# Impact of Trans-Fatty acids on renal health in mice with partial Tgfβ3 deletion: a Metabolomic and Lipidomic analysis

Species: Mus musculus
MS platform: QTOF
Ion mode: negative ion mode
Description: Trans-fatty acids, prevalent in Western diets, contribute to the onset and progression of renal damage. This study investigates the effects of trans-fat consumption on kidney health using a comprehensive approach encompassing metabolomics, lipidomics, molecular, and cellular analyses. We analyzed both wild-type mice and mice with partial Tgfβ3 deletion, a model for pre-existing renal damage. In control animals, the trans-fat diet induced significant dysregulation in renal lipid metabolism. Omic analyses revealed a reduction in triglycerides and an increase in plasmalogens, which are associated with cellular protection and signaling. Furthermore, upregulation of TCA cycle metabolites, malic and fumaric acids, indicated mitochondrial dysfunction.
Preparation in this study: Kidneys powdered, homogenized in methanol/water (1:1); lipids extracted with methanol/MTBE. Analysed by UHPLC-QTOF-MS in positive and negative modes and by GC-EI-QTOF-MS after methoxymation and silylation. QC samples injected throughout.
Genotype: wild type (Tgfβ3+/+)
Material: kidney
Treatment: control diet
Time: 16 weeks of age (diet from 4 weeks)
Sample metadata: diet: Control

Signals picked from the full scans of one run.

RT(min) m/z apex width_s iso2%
0.76 345.865 1.3e3 4 -
0.76 214.909 1.2e3 5 -
0.76 524.176 1.2e3 5 -
0.76 253.074 1.2e3 6 -
0.76 255.088 1.1e3 6 -
0.76 243.899 1.1e3 5 -
0.76 376.067 1.1e3 11 -
0.76 549.174 1.0e3 6 -
0.76 247.064 1.0e3 5 -
0.76 199.039 9.3e2 6 -
0.78 168.872 3.0e3 5 -
0.78 369.924 2.3e3 6 -
0.78 217.053 1.9e3 4 -
0.78 269.943 1.9e3 7 -
0.78 202.878 1.6e3 5 -
0.78 198.887 1.6e3 5 -
0.78 236.021 1.6e3 6 -
0.78 397.906 1.4e3 5 -
0.78 138.057 1.4e3 7 -
0.78 344.113 1.1e3 5 -
0.78 385.141 1.1e3 7 -
0.79 114.025 2.7e3 6 -
0.79 217.931 2.6e3 8 -
0.79 146.983 2.5e3 6 -
0.79 274.917 2.5e3 7 -
0.79 183.879 2.4e3 5 -
0.79 530.141 2.3e3 6 -
0.79 362.935 2.0e3 8 -
0.79 203.035 2.0e3 4 -
0.79 150.907 1.8e3 6 -
0.79 203.014 1.7e3 4 -
0.79 196.888 1.7e3 5 -
0.79 201.040 1.5e3 4 -
0.79 182.059 1.4e3 9 -
0.79 277.973 1.3e3 11 -
0.79 1010.025 1.3e3 4 -
0.79 239.092 1.2e3 4 -
0.79 148.982 1.2e3 5 -
0.79 361.930 1.2e3 5 -
0.79 338.110 1.1e3 9 -
0.79 99.045 1.1e3 6 -
0.79 564.258 1.1e3 5 -
0.79 276.915 1.1e3 4 -
0.79 223.929 1.0e3 7 -
0.79 511.966 1.0e3 5 -
0.79 216.897 1.0e3 6 -
0.79 109.029 1.0e3 10 -
0.79 97.030 1.0e3 13 -
0.79 389.126 9.9e2 7 -
0.81 171.102 2.7e3 7 -
0.81 144.046 2.5e3 5 -
0.81 157.012 2.0e3 7 -
0.81 176.908 1.8e3 8 -
0.81 124.874 1.8e3 7 -
0.81 120.898 1.8e3 6 -
0.81 172.099 1.6e3 4 -
0.81 176.924 1.5e3 4 -
0.81 125.097 1.4e3 13 -
0.81 172.867 1.3e3 13 -
0.81 730.953 1.1e3 16 -
0.81 201.114 1.1e3 4 -
0.81 111.045 1.0e3 14 -
0.81 139.892 1.0e3 111 -
0.81 437.948 9.8e2 9 -
0.81 171.946 9.6e2 9 -
0.83 382.002 2.5e3 6 -
0.83 130.992 2.2e3 13 -
0.83 133.905 2.1e3 7 -
0.83 279.124 1.9e3 8 -
0.83 548.262 1.9e3 9 -
0.83 126.936 1.8e3 11 -
0.83 225.020 1.7e3 14 -
0.83 106.900 1.7e3 10 -
0.83 277.120 1.6e3 4 -
0.83 68.996 1.3e3 8 -
0.83 353.050 1.1e3 5 -
0.83 141.093 1.1e3 6 -
0.83 228.987 1.1e3 8 -
0.83 128.932 1.0e3 19 -
0.83 199.900 9.5e2 13 -
0.83 107.049 9.4e2 6 -
0.84 376.191 2.9e3 4 -
0.84 134.865 2.8e3 16 -
0.84 132.867 2.6e3 9 -
0.84 374.956 1.9e3 8 -
0.84 225.113 1.9e3 6 -
0.84 546.247 1.9e3 10 -
0.84 372.963 1.9e3 7 -
0.84 342.004 1.8e3 10 -
0.84 188.949 1.7e3 11 -
0.84 128.960 1.6e3 10 -
0.84 269.133 1.2e3 13 -
0.84 219.970 1.1e3 8 -
0.84 130.875 1.1e3 7 -
0.84 449.274 1.1e3 8 -
0.84 299.029 1.0e3 8 -
0.84 209.082 1.0e3 6 -
0.84 114.949 9.9e2 29 -
0.84 209.118 9.5e2 7 -
0.86 150.980 2.7e3 6 -
0.86 281.140 2.1e3 7 -
0.86 572.262 1.4e3 8 -
0.86 132.990 1.3e3 5 -
0.86 329.957 1.3e3 17 -
0.86 106.991 1.3e3 5 -
0.86 136.863 1.3e3 8 -
0.86 371.958 1.2e3 11 -
0.86 227.072 1.1e3 10 -
0.86 137.025 1.1e3 10 -
0.86 122.907 1.0e3 19 -
0.88 197.061 2.5e3 12 -
0.88 152.979 2.5e3 403 -
0.88 317.082 2.2e3 15 -
0.88 211.001 2.0e3 19 -
0.88 197.118 2.0e3 6 -
0.88 340.995 1.7e3 10 -
0.88 322.045 1.5e3 14 -
0.88 327.216 1.3e3 6 -
0.88 401.019 1.3e3 11 -
0.88 122.034 1.1e3 8 -
0.88 213.016 1.0e3 20 -
0.88 443.227 1.0e3 6 -
0.88 388.082 1.0e3 6 -
0.88 311.085 1.0e3 5 -
0.89 251.096 3.2e3 6 -
0.89 329.234 2.7e3 8 -
0.89 556.268 1.8e3 14 -
0.89 368.088 1.7e3 10 -
0.89 92.902 1.6e3 12 -
0.89 138.908 1.4e3 19 -
0.89 182.897 1.2e3 13 -
0.89 169.087 1.1e3 9 -
0.91 300.049 3.2e3 13 -
0.91 180.900 3.0e3 101 -
0.91 465.980 2.6e3 6 -
0.91 399.921 2.5e3 4 -
0.91 260.976 2.4e3 5 -
0.91 303.944 2.3e3 6 -
0.91 227.927 2.3e3 6 -
0.91 217.899 2.2e3 6 -
0.91 183.938 2.1e3 5 -
0.91 354.072 2.0e3 12 -
0.91 184.949 2.0e3 29 -
0.91 218.981 2.0e3 7 -
0.91 463.292 1.8e3 8 -
0.91 274.990 1.8e3 5 -
0.91 272.926 1.7e3 5 -
0.91 228.936 1.6e3 6 -
0.91 290.968 1.6e3 5 -
0.91 210.910 1.5e3 14 -
0.91 391.961 1.4e3 5 -
0.91 258.946 1.3e3 6 -
0.91 402.026 1.3e3 11 -
0.91 596.320 1.3e3 7 -
0.91 331.977 1.3e3 10 -
0.91 219.897 1.2e3 4 -
0.91 145.895 1.2e3 15 -
0.91 417.073 1.2e3 8 -
0.91 176.950 1.1e3 56 -
0.91 186.936 1.0e3 61 -
0.91 214.958 1.0e3 4 -
0.91 218.907 9.6e2 4 -
0.93 467.978 1.5e3 5 -
0.93 323.030 9.5e2 26 -
0.93 594.305 9.3e2 9 -
0.94 280.062 2.8e3 6 -
0.94 333.077 1.8e3 11 -
0.94 346.056 1.2e3 35 -
0.94 153.092 9.6e2 9 -
0.96 303.031 1.1e3 11 -
0.96 292.982 9.3e2 22 -
0.98 380.977 3.2e3 15 -
0.98 166.920 2.9e3 28 -
0.98 243.028 1.8e3 21 -
0.98 165.913 1.5e3 16 -
0.98 255.105 1.2e3 8 -
0.98 349.202 9.8e2 18 -
1.01 431.265 3.0e3 9 -
1.01 135.902 3.0e3 46 -
1.01 429.249 1.6e3 7 -
1.01 255.909 1.1e3 27 -
1.01 484.176 1.0e3 8 -
1.01 256.953 1.0e3 11 -
1.03 459.203 2.5e3 6 -
1.03 529.166 1.6e3 6 -
1.03 163.897 1.5e3 30 -
1.03 351.218 1.3e3 15 -
1.03 294.180 1.3e3 10 -
1.03 503.166 1.0e3 5 -
1.04 430.974 2.2e3 14 -
1.04 236.105 1.1e3 4 -
1.04 548.091 1.1e3 6 -
1.04 221.155 1.0e3 6 -
1.06 343.249 2.7e3 10 -
1.08 181.064 1.7e3 20 -
1.08 196.894 1.6e3 52 -
1.08 261.873 1.2e3 22 -
1.11 347.093 2.5e3 17 -
1.14 532.268 2.0e3 20 -
1.16 480.970 1.7e3 14 -
